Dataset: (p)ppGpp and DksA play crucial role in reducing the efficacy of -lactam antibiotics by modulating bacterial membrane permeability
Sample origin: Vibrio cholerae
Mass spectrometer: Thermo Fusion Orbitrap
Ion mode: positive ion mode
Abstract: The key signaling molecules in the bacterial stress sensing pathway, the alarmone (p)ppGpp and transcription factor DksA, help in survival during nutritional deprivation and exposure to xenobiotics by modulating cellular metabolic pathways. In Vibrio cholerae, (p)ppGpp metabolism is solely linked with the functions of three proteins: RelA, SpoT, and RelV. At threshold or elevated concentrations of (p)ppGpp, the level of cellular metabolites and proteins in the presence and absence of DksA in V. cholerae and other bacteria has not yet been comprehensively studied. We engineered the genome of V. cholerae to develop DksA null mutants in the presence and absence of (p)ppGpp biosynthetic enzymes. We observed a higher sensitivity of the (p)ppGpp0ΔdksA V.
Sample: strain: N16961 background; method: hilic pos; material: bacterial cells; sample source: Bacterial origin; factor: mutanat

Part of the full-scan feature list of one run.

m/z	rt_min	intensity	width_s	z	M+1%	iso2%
384.696	20.39	1.6e4	87	-	-	-
584.933	20.39	1.2e4	18	-	-	-
832.241	20.39	1.0e4	48	-	-	-
374.686	20.39	9.3e3	78	-	-	-
677.512	20.39	6.0e3	30	-	-	-
230.248	20.39	5.9e3	9	-	-	-
246.790	20.39	4.9e3	83	-	-	-
588.651	20.39	4.5e3	34	-	-	-
258.279	20.42	2.2e4	12	-	-	-
226.821	20.42	1.4e4	112	-	-	-
320.722	20.42	7.7e3	106	-	-	-
684.614	20.45	8.5e3	53	-	-	-
520.630	20.45	6.0e3	18	-	-	-
450.616	20.45	6.0e3	27	-	-	-
906.259	20.45	5.4e3	34	-	-	-
394.347	20.45	5.3e3	87	-	-	-
276.253	20.45	5.2e3	14	-	-	-
474.603	20.45	5.2e3	55	-	-	-
112.076	20.45	4.7e3	21	-	-	-
833.241	20.48	7.8e3	57	1	76	-
386.694	20.48	7.2e3	110	-	-	-
252.805	20.48	6.1e3	96	-	-	-
334.790	20.48	5.6e3	69	-	-	-
244.792	20.51	1.4e4	124	-	-	-
172.153	20.51	6.2e3	129	-	-	-
907.260	20.51	6.0e3	9	-	-	-
115.050	20.51	4.4e3	32	-	-	-
316.727	20.54	1.3e4	106	-	-	-
382.222	20.54	1.1e4	87	-	-	-
376.684	20.54	1.1e4	60	-	-	-
402.668	20.54	6.9e3	67	-	-	-
249.196	20.54	5.3e3	14	-	-	-
242.795	20.57	2.0e4	108	-	-	-
334.112	20.57	1.7e4	16	-	-	-
268.238	20.57	1.2e4	16	-	-	-
456.632	20.57	5.4e3	41	-	-	-
269.814	20.57	4.4e3	71	-	-	-
227.212	20.60	7.6e3	9	-	-	-
436.647	20.60	5.0e3	32	-	-	-
532.533	20.60	4.5e3	34	-	-	-
254.223	20.63	2.8e4	14	-	-	-
351.330	20.63	4.5e3	14	-	-	-
247.181	20.66	1.3e4	16	-	-	-
458.629	20.66	8.2e3	113	-	-	-
442.655	20.66	5.3e3	74	-	-	-
221.138	20.66	5.1e3	60	-	-	-
562.627	20.66	4.8e3	73	-	-	-
226.180	20.66	4.2e3	43	-	-	-
532.562	20.69	7.3e3	64	-	-	-
203.081	20.69	7.2e3	71	-	-	-
382.670	20.69	5.6e3	25	-	-	-
118.094	20.69	4.4e3	23	-	-	-
213.196	20.71	1.3e4	14	-	-	-
413.217	20.71	5.0e3	28	-	-	-
115.087	20.71	4.9e3	71	-	-	-
98.071	20.71	4.5e3	46	-	-	-
226.159	20.71	4.5e3	39	-	-	-
240.207	20.74	2.2e4	16	-	-	-
209.201	20.74	6.1e3	12	-	-	-
343.746	20.74	5.4e3	14	-	-	-
137.107	20.74	4.6e3	46	-	-	-
570.536	20.74	4.3e3	12	-	-	-
378.681	20.77	7.0e3	55	-	-	-
534.559	20.77	5.5e3	71	-	-	-
152.888	20.77	5.3e3	73	-	-	-
200.184	20.77	4.8e3	76	-	-	-
434.642	20.77	4.4e3	57	-	-	-
703.422	20.83	5.3e3	14	-	-	-
130.159	20.86	5.9e4	34	1	9	-
226.191	20.86	3.8e4	27	1	18	-
402.212	20.89	5.6e3	39	-	-	-
122.089	20.92	4.6e3	28	-	-	-
185.165	20.95	1.8e4	21	-	-	-
212.118	20.95	7.3e3	25	-	-	-
318.191	20.95	5.6e3	20	-	-	-
257.247	20.95	4.7e3	16	-	-	-
182.190	20.98	1.1e4	23	-	-	-
448.619	20.98	4.4e3	14	-	-	-
662.427	21.01	4.5e3	19	-	-	-
452.395	21.01	4.5e3	19	-	-	-
329.765	21.04	5.3e3	115	-	-	-
212.176	21.07	1.8e4	44	-	-	-
206.154	21.07	7.0e3	37	-	-	-
115.050	21.07	6.1e3	53	-	-	-
111.055	21.07	4.8e3	23	-	-	-
896.771	21.07	4.4e3	23	-	-	-
308.233	21.10	5.8e3	27	-	-	-
701.425	21.10	5.1e3	19	-	-	-
188.176	21.13	8.4e3	108	-	-	-
390.660	21.13	6.0e3	113	-	-	-
269.211	21.13	5.1e3	18	-	-	-
477.630	21.13	4.8e3	43	-	-	-
351.330	21.13	4.3e3	32	-	-	-
364.342	21.16	4.7e3	14	-	-	-
155.154	21.19	7.9e3	20	-	-	-
721.393	21.19	6.2e3	74	-	-	-
284.779	21.22	6.6e3	98	-	-	-
192.175	21.22	5.1e3	50	-	-	-
310.311	21.22	5.1e3	32	-	-	-
436.254	21.22	5.0e3	35	-	-	-
268.104	21.22	4.7e3	99	-	-	-
153.127	21.22	4.7e3	35	-	-	-
198.160	21.25	5.7e3	90	-	-	-
232.145	21.25	5.7e3	25	-	-	-
631.487	21.25	5.0e3	34	-	-	-
246.160	21.28	6.0e3	27	-	-	-
124.087	21.28	5.0e3	41	-	-	-
273.167	21.28	4.7e3	34	-	-	-
136.076	21.28	4.5e3	16	-	-	-
768.307	21.31	6.7e3	89	-	-	-
151.097	21.31	5.0e3	27	-	-	-
185.148	21.31	4.4e3	27	-	-	-
661.437	21.33	6.2e3	108	-	-	-
330.949	21.33	4.8e3	25	-	-	-
111.092	21.33	4.8e3	27	-	-	-
192.138	21.36	1.2e4	35	-	-	-
703.422	21.36	6.1e3	60	-	-	-
425.663	21.36	5.7e3	96	-	-	-
169.037	21.36	5.0e3	80	-	-	-
226.159	21.36	4.4e3	44	-	-	-
680.398	21.39	6.5e3	105	-	-	-
403.697	21.39	6.4e3	62	-	-	-
567.536	21.39	5.3e3	87	-	-	-
538.163	21.39	5.2e3	60	-	-	-
407.692	21.42	5.1e3	76	-	-	-
822.754	21.42	4.6e3	44	-	-	-
614.450	21.45	4.4e3	11	-	-	-
710.348	21.48	6.0e3	94	-	-	-
464.661	21.48	4.3e3	34	-	-	-
101.107	21.51	6.1e3	110	-	-	-
566.923	21.51	4.5e3	35	-	-	-
403.111	21.54	5.9e3	122	-	-	-
178.123	21.60	3.2e4	50	1	12	-
494.566	21.60	5.0e3	35	-	-	-
441.637	21.63	6.5e3	64	-	-	-
764.349	21.63	5.9e3	9	-	-	-
123.092	21.66	5.1e3	39	-	-	-
510.567	21.66	5.1e3	18	-	-	-
819.363	21.66	4.7e3	23	-	-	-
899.434	21.69	5.9e3	27	-	-	-
124.087	21.69	4.9e3	28	-	-	-
686.201	21.72	5.9e3	21	-	-	-
682.487	21.72	5.7e3	11	-	-	-
663.436	21.75	6.5e3	78	-	-	-
660.429	21.75	5.4e3	50	-	-	-
240.866	21.75	4.5e3	59	-	-	-
936.266	21.75	4.4e3	30	-	-	-
382.221	21.78	5.6e3	18	-	-	-
674.406	21.81	5.9e3	73	-	-	-
143.118	21.84	5.2e4	117	-	-	-
972.133	21.84	4.9e3	27	-	-	-
951.204	21.84	4.8e3	16	-	-	-
973.170	21.84	4.6e3	18	-	-	-
151.097	21.84	4.3e3	16	-	-	-
286.238	21.84	4.3e3	9	-	-	-
123.092	21.87	4.9e3	11	-	-	-
969.175	21.87	4.8e3	18	-	-	-
614.450	21.87	4.8e3	20	-	-	-
172.153	21.87	4.5e3	12	-	-	-
702.413	21.87	4.4e3	12	-	-	-
705.419	21.87	4.3e3	41	-	-	-
184.144	21.90	3.4e4	122	1	12	-
178.134	21.90	1.1e4	23	-	-	-
708.351	21.90	7.4e3	117	-	-	-
388.731	21.90	4.4e3	87	-	-	-
322.180	21.93	4.3e3	18	-	-	-
416.215	21.96	6.8e3	142	-	-	-
144.121	21.96	5.6e3	35	-	-	-
221.138	21.96	5.1e3	25	-	-	-
458.600	21.96	4.5e3	37	-	-	-
966.217	21.99	5.1e3	48	-	-	-
473.265	22.01	1.8e4	27	1	29	-
304.300	22.01	1.3e4	16	-	-	-
586.497	22.01	6.2e3	96	-	-	-
827.624	22.01	6.0e3	7	-	-	-
538.162	22.01	4.8e3	27	-	-	-
659.440	22.01	4.3e3	55	-	-	-
717.399	22.04	5.0e3	76	-	-	-
394.347	22.04	4.8e3	69	-	-	-
939.225	22.04	4.5e3	21	-	-	-
342.683	22.07	5.9e3	14	-	-	-
329.173	22.07	5.8e3	53	-	-	-
511.194	22.07	5.5e3	35	-	-	-
243.288	22.07	4.3e3	20	-	-	-
128.143	22.10	1.4e4	32	-	-	-
200.184	22.10	4.7e3	23	-	-	-
215.223	22.10	4.6e3	57	-	-	-
134.063	22.13	4.8e3	66	-	-	-
712.345	22.13	4.8e3	20	-	-	-
937.227	22.16	5.3e3	14	-	-	-
510.567	22.19	6.4e3	48	-	-	-
972.133	22.19	6.2e3	21	-	-	-
957.196	22.19	4.7e3	27	-	-	-
770.304	22.19	4.7e3	23	-	-	-
113.060	22.19	4.5e3	23	-	-	-
251.981	22.19	4.3e3	20	-	-	-
958.156	22.22	5.9e3	23	-	-	-
151.097	22.22	5.1e3	20	-	-	-
159.113	22.22	4.5e3	32	-	-	-
764.349	22.25	5.8e3	62	-	-	-
780.811	22.25	4.7e3	11	-	-	-
528.411	22.28	4.8e3	28	-	-	-
306.272	22.28	4.8e3	43	-	-	-
969.175	22.28	4.4e3	41	-	-	-
235.190	22.28	4.3e3	14	-	-	-
117.139	22.31	5.1e3	14	-	-	-
994.098	22.31	5.0e3	11	-	-	-
330.949	22.34	4.5e3	28	-	-	-
267.172	22.34	4.3e3	14	-	-	-
351.330	22.37	5.3e3	46	-	-	-
703.422	22.37	5.3e3	37	-	-	-
750.335	22.37	4.9e3	21	-	-	-
293.196	22.37	4.4e3	25	-	-	-
905.426	22.40	6.3e3	74	-	-	-
721.393	22.40	5.6e3	30	-	-	-
754.926	22.40	4.9e3	25	-	-	-
779.849	22.40	4.3e3	18	-	-	-
362.701	22.49	5.4e3	35	-	-	-
702.413	22.49	4.3e3	21	-	-	-
202.969	22.55	5.3e3	30	-	-	-
538.163	22.55	5.1e3	25	-	-	-
834.649	22.55	4.8e3	25	-	-	-
659.440	22.55	4.7e3	16	-	-	-
131.118	22.58	4.9e3	23	-	-	-
907.424	22.58	4.8e3	14	-	-	-
661.437	22.61	5.5e3	20	-	-	-
226.180	22.61	5.4e3	16	-	-	-
268.104	22.61	5.0e3	25	-	-	-
825.628	22.61	4.7e3	30	-	-	-
846.557	22.61	4.6e3	60	-	-	-
770.304	22.61	4.3e3	12	-	-	-
273.167	22.67	5.6e3	18	-	-	-
933.308	22.69	4.4e3	12	-	-	-
754.330	22.75	5.7e3	16	-	-	-
73.076	22.75	5.1e3	14	-	-	-
680.398	22.78	6.1e3	23	-	-	-
477.630	22.78	4.2e3	14	-	-	-
123.079	22.84	2.7e4	138	-	-	-
454.171	22.87	5.7e3	12	-	-	-
